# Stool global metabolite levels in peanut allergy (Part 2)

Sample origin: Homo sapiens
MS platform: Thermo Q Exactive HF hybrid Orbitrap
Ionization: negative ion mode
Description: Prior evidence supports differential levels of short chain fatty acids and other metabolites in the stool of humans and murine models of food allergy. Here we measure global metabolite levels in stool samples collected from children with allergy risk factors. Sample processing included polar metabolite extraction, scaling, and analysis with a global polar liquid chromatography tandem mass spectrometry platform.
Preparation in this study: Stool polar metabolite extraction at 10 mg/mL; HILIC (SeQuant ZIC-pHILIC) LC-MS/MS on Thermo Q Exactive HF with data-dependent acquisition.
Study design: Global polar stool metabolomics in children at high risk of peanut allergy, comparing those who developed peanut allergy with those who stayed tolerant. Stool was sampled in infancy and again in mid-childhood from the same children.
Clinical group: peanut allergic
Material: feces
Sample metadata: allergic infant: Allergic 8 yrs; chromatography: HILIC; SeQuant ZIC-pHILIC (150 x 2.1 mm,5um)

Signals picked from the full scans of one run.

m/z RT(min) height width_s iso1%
284.0624 7.62 4.1e4 15 -
116.9335 7.62 4.1e4 12 -
285.0889 7.65 3.0e5 14 38
259.0823 7.65 2.6e5 19 17
245.1391 7.65 1.9e5 13 -
337.0535 7.65 1.9e5 13 -
340.0891 7.65 1.7e5 11 -
96.9687 7.65 1.3e5 38 -
272.0778 7.65 1.1e5 18 -
115.0392 7.65 9.0e4 21 -
90.9702 7.65 8.0e4 39 -
159.5343 7.65 7.8e4 11 -
135.0306 7.65 7.0e4 11 -
88.0393 7.65 6.4e4 41 -
239.1287 7.65 6.2e4 12 -
268.0676 7.65 5.8e4 16 -
130.4393 7.65 5.7e4 17 -
88.0474 7.65 5.4e4 16 -
190.1078 7.65 4.8e4 13 -
585.2149 7.65 4.8e4 14 -
275.0884 7.65 4.7e4 9 -
290.1247 7.65 4.5e4 10 -
314.0861 7.65 4.3e4 8 -
155.0341 7.65 4.2e4 13 -
306.0913 7.65 4.1e4 12 -
115.0755 7.67 3.1e5 32 -
143.1070 7.67 1.9e5 24 -
157.0500 7.67 1.6e5 13 -
121.0287 7.67 1.5e5 19 -
265.0928 7.67 1.2e5 26 -
354.1050 7.67 1.0e5 9 -
142.0504 7.67 1.0e5 10 -
122.0651 7.67 9.5e4 15 -
116.0709 7.67 8.3e4 20 -
461.1047 7.67 7.4e4 12 -
173.0448 7.67 7.3e4 13 -
114.9353 7.67 7.3e4 19 -
241.1079 7.67 7.1e4 25 -
205.0350 7.67 7.1e4 13 -
165.0551 7.67 7.0e4 11 -
239.9869 7.67 6.9e4 12 -
129.0914 7.67 6.7e4 11 -
235.1700 7.67 6.3e4 9 -
154.0616 7.67 6.3e4 7 -
185.0925 7.67 5.0e4 12 -
93.0177 7.67 4.9e4 14 -
513.2835 7.67 4.6e4 13 -
226.1205 7.67 4.6e4 15 -
241.0826 7.67 4.5e4 11 -
311.0270 7.71 3.0e5 8 -
157.1228 7.71 1.9e5 98 -
127.0393 7.71 1.7e5 15 -
331.1188 7.71 1.3e5 14 -
228.0986 7.71 1.1e5 13 -
129.0550 7.71 1.1e5 20 -
322.1142 7.71 1.0e5 14 -
230.1144 7.71 7.8e4 25 -
150.0415 7.71 7.7e4 12 -
287.1499 7.71 7.6e4 16 -
103.0389 7.71 6.9e4 13 -
141.0546 7.71 5.1e4 7 -
212.0170 7.71 4.4e4 10 -
217.0098 7.73 2.6e5 12 -
305.0876 7.73 2.6e5 33 -
119.0341 7.73 2.3e5 22 -
237.0977 7.73 1.8e5 22 -
156.0063 7.73 1.8e5 14 -
257.0777 7.73 1.1e5 13 -
159.0652 7.73 1.0e5 7 -
218.1028 7.73 9.5e4 25 -
134.0484 7.73 9.1e4 14 -
333.0086 7.73 9.0e4 10 -
171.0657 7.73 8.4e4 24 -
268.0938 7.73 7.0e4 9 -
145.0498 7.73 7.0e4 24 -
535.3755 7.73 6.6e4 18 -
227.1285 7.73 5.9e4 12 -
150.0165 7.73 5.7e4 10 -
238.0717 7.73 5.0e4 12 -
303.1090 7.73 4.7e4 19 -
160.0971 7.73 4.7e4 10 -
130.1015 7.73 4.3e4 14 -
96.2261 7.73 4.2e4 14 -
107.8807 7.73 4.1e4 7 -
95.0604 7.76 3.1e5 12 -
295.0683 7.76 1.9e5 12 -
128.0078 7.76 1.5e5 10 -
292.1401 7.76 1.3e5 20 -
110.9974 7.76 1.2e5 12 -
197.0675 7.76 7.9e4 16 -
361.0892 7.76 6.6e4 9 -
327.1309 7.76 6.1e4 15 -
196.0609 7.76 5.9e4 18 -
123.9012 7.76 5.8e4 12 -
215.1037 7.76 5.7e4 29 -
176.9912 7.76 5.5e4 9 -
285.1092 7.76 5.0e4 9 -
269.0413 7.76 4.6e4 13 -
190.0716 7.79 2.4e5 19 -
155.0450 7.79 1.1e5 20 -
121.0398 7.79 1.1e5 13 -
209.1028 7.79 9.9e4 17 -
227.0468 7.79 9.6e4 13 -
131.0706 7.79 9.3e4 48 -
171.0766 7.79 8.3e4 7 -
279.1091 7.79 8.2e4 22 -
326.1245 7.79 7.0e4 11 -
103.9979 7.79 5.5e4 8 -
283.0935 7.79 5.3e4 11 -
306.1193 7.79 5.2e4 14 -
293.0880 7.79 5.1e4 11 -
161.0326 7.82 2.9e5 14 -
154.9752 7.82 2.5e5 14 -
230.0667 7.82 2.0e5 19 -
283.2641 7.82 1.2e5 49 -
117.0549 7.82 1.1e5 11 -
164.0473 7.82 1.0e5 16 -
128.0089 7.82 9.7e4 16 -
140.0477 7.82 9.5e4 10 -
110.9983 7.82 8.3e4 14 -
172.9909 7.82 5.7e4 13 -
297.1092 7.82 5.6e4 18 -
301.0922 7.82 5.4e4 6 -
157.0612 7.82 5.0e4 18 -
215.0921 7.82 4.9e4 20 -
291.0722 7.82 4.9e4 17 -
143.1070 7.84 1.6e5 16 -
270.0983 7.84 1.5e5 21 -
495.1828 7.84 1.1e5 12 -
329.1029 7.84 1.1e5 20 -
271.1299 7.84 1.0e5 15 -
191.0015 7.84 1.0e5 16 -
143.0708 7.84 8.8e4 12 -
186.0764 7.84 8.8e4 13 -
223.0334 7.84 8.1e4 13 -
277.0502 7.84 6.8e4 10 -
131.0339 7.84 6.4e4 11 -
174.0766 7.84 6.1e4 8 -
144.0657 7.84 5.6e4 11 -
142.0865 7.84 4.8e4 27 -
125.8986 7.84 4.5e4 6 -
150.4108 7.84 4.2e4 22 -
339.0717 7.84 4.1e4 11 -
330.1063 7.84 4.1e4 11 -
342.1303 7.86 2.7e5 12 -
159.0656 7.86 2.6e5 13 -
171.0770 7.86 2.0e5 14 -
267.0734 7.86 1.8e5 24 9
192.0425 7.86 1.2e5 8 -
226.0353 7.86 1.2e5 14 -
103.0392 7.86 9.0e4 12 -
143.0342 7.86 6.5e4 12 -
137.0237 7.86 6.4e4 23 -
87.0078 7.86 5.4e4 14 -
409.1251 7.86 4.8e4 6 -
149.0601 7.86 4.6e4 23 -
266.0891 7.86 4.5e4 8 -
136.4073 7.86 4.4e4 7 -
158.0816 7.86 4.3e4 16 -
508.1659 7.86 4.0e4 7 -
166.0537 7.89 2.7e5 9 -
269.0666 7.89 1.5e5 14 -
101.0234 7.89 1.4e5 18 -
149.0448 7.89 9.6e4 17 -
186.0772 7.89 8.6e4 9 -
171.1384 7.89 7.4e4 23 -
385.0926 7.89 7.3e4 22 -
268.0439 7.89 6.1e4 8 -
135.0604 7.89 6.1e4 17 -
231.0872 7.89 5.2e4 17 -
162.0416 7.89 5.2e4 12 -
427.1334 7.89 4.8e4 7 -
199.0723 7.89 4.5e4 6 -
231.1235 7.91 1.8e5 16 -
224.0537 7.91 1.3e5 19 -
125.0349 7.91 1.1e5 14 -
231.0508 7.91 1.1e5 38 -
117.0549 7.91 8.8e4 15 -
307.0841 7.91 8.0e4 11 -
219.0876 7.91 7.7e4 8 -
209.0925 7.91 6.7e4 10 -
286.0546 7.91 5.8e4 7 -
165.0408 7.91 5.8e4 7 -
199.1703 7.91 5.4e4 11 -
96.9765 7.91 5.2e4 10 -
175.0065 7.91 5.1e4 10 -
97.0285 7.91 5.1e4 8 -
124.0396 7.91 5.0e4 6 -
207.0871 7.91 4.2e4 37 -
185.0563 7.93 1.2e5 25 -
152.0652 7.93 9.2e4 17 -
176.0711 7.93 5.3e4 14 -
201.3917 7.93 5.2e4 14 -
171.1023 7.93 5.0e4 7 -
202.7553 7.93 4.8e4 14 -
261.0881 7.93 4.6e4 11 -
286.0931 7.96 1.9e5 21 -
136.0397 7.96 1.6e5 16 -
121.0286 7.96 1.3e5 14 -
214.0717 7.96 1.0e5 26 -
